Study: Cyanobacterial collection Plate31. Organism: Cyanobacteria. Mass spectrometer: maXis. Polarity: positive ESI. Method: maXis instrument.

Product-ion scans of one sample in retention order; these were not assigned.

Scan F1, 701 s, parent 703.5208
Product m/z	701.7235	701.6306	700.6349	699.7391	699.6786	431.0247	417.3901	363.0144	227.0096	159.0036
int	100	50	38	45	39	76	41	37	88	48

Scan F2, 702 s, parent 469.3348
Product m/z	469.3280	467.5383	466.5344	466.3269	431.5197	294.2214	271.1903	256.1644	172.1211	152.1449
int	100	7	13	2	2	2	2	2	2	2

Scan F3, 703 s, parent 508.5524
Product m/z	508.5453	506.5344	470.3280	469.3273	340.3585	312.3254	285.2974	284.2930	256.2605	225.9141
int	100	4	8	13	4	4	4	8	15	3

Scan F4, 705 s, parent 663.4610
Product m/z	663.4521	608.4075	607.3907	496.2724	495.2678	441.2162	440.2114	439.2009	384.1440	383.1415
int	67	22	32	30	100	23	29	89	25	25

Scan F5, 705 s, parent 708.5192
Product m/z	708.5141	664.4530	663.4520	607.3936	552.3304	551.3287	496.2738	495.2664	439.2044	263.1271
int	57	26	61	16	19	35	16	100	42	13

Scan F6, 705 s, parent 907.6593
Product m/z	907.6484	905.5737	904.5732	903.5658	820.5648	667.4454	661.3008	632.2571	631.2598	226.9543
int	100	20	40	47	16	16	18	31	29	26

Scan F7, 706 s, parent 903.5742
Product m/z	662.3041	661.3019	606.2715	575.2657	548.2870	519.2333	516.2501	515.2401	492.2429	226.9495
int	35	100	33	80	36	31	27	38	39	73

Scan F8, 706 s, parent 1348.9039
Product m/z	1076.8970	821.7486	687.4446	686.4317	685.6750	685.4347	681.4751	663.4429	294.0541	226.9625
int	5	5	18	52	5	100	5	5	6	6

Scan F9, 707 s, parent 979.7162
Product m/z	979.7028	977.6718	976.7297	976.6700	975.6474	959.6210	910.5610	631.2363	317.2116	316.3296
int	100	6	7	5	4	4	4	6	5	5

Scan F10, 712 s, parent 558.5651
Product m/z	556.6896	556.5993	555.9845	555.5860	498.6925	363.0210	361.3571	354.9722	166.1630	149.0106
int	33	100	64	29	31	35	31	37	35	31

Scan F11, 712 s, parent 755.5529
Product m/z	753.7222	713.6251	711.5430	710.5465	687.5871	686.6050	685.6005	447.4099	361.2436	160.0138
int	42	32	36	32	33	100	32	36	34	36

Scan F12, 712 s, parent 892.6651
Product m/z	890.8514	890.7756	889.7842	888.7762	611.4170	610.4189	609.4196	593.4048	592.3958	550.3763
int	35	45	96	100	48	72	46	36	34	33

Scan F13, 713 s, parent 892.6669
Product m/z	890.8469	890.7943	889.7902	888.7776	610.4173	609.4120	593.4051	592.4091	591.3960	550.3808
int	26	31	76	100	35	48	25	36	18	19

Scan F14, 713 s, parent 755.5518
Product m/z	711.5366	709.6039	686.5891	685.5952	496.4474	489.4298	249.2045	195.0396	193.2424	97.0951
int	67	57	65	100	71	57	64	59	56	61

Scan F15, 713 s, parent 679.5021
Product m/z	677.6929	677.6006	676.6613	664.6690	664.6099	663.6212	551.4617	495.3752	380.0081	227.0011
int	42	43	38	43	45	100	44	65	40	51

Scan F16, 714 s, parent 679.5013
Product m/z	679.4931	677.4425	665.4594	664.4388	663.4578	551.3289	496.2655	495.2657	481.3305	439.2125
int	100	12	6	6	14	8	8	9	9	8

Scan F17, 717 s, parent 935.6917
Product m/z	933.8317	933.6442	932.8430	657.2960	656.3074	654.3065	635.0010	526.2128	277.2397	226.9932
int	100	13	12	11	19	11	12	11	11	18

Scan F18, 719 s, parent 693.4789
Product m/z	691.5834	420.9586	414.4055	391.3257	243.9822	158.9909	148.0299	139.9140	108.0340	91.0734
int	100	47	47	96	42	41	46	43	50	43

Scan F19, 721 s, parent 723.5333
Product m/z	721.4597	720.4930	719.5181	719.4594	701.1841	687.4349	686.4413	685.4356	447.9039	243.9397
int	8	7	6	6	6	6	33	100	6	5

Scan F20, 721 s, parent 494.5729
Product m/z	494.5675	491.3583	477.9037	400.1941	384.8252	311.1977	271.3231	270.3134	242.2827	242.2449
int	100	1	1	1	1	1	2	3	4	1

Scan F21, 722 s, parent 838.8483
Product m/z	794.1785	586.4464	585.4473	566.8881	498.9133	362.9329	291.1930	226.9511	146.1241	136.1130
int	19	56	96	27	24	35	100	82	32	34

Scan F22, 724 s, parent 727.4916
Product m/z	687.4418	686.4338	685.4349	642.5649	641.5595	514.4429	513.4400	448.2776	447.2715	360.2838
int	21	51	100	14	41	11	12	19	23	16

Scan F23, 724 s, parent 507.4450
Product m/z	505.8173	505.5109	505.4183	505.3185	504.5047	501.3207	371.1685	256.2616	242.2850	102.1003
int	55	48	86	53	79	47	60	100	62	49

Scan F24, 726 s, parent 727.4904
Product m/z	725.7244	725.6893	724.6992	687.6168	686.6097	685.6077	641.7252	513.5742	448.3883	447.3825
int	8	8	11	7	63	100	16	14	13	47

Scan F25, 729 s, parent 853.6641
Product m/z	851.7385	597.5204	586.5510	585.5518	331.2827	292.2549	291.2446	226.9926	223.2428	146.1432
int	30	78	84	96	30	29	100	41	45	43

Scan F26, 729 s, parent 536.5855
Product m/z	533.5416	520.6530	519.5788	518.5891	469.4067	444.4543	413.3395	284.3491	262.2931	145.1316
int	100	74	70	63	72	63	55	95	89	56

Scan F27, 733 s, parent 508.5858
Product m/z	506.6797	505.7630	505.6744	492.8051	487.8945	439.3609	402.6642	373.3427	371.3578	351.3294
int	67	92	50	58	56	100	53	51	51	55

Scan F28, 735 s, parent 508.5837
Product m/z	506.8213	505.7648	499.6054	469.5648	468.0562	452.6928	439.3866	426.0981	371.3495	159.0411
int	42	53	42	70	51	62	41	52	100	45

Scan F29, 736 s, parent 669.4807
Product m/z	667.9487	667.8350	653.5262	506.8129	414.3129	363.1035	227.0707	181.1434	159.0469	110.0920
int	81	65	71	61	64	100	65	62	90	67

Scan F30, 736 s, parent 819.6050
Product m/z	817.9915	817.0243	816.9506	816.9267	800.3597	536.8287	512.7098	231.2892	187.0695	117.1532
int	100	76	99	84	76	67	79	70	67	75
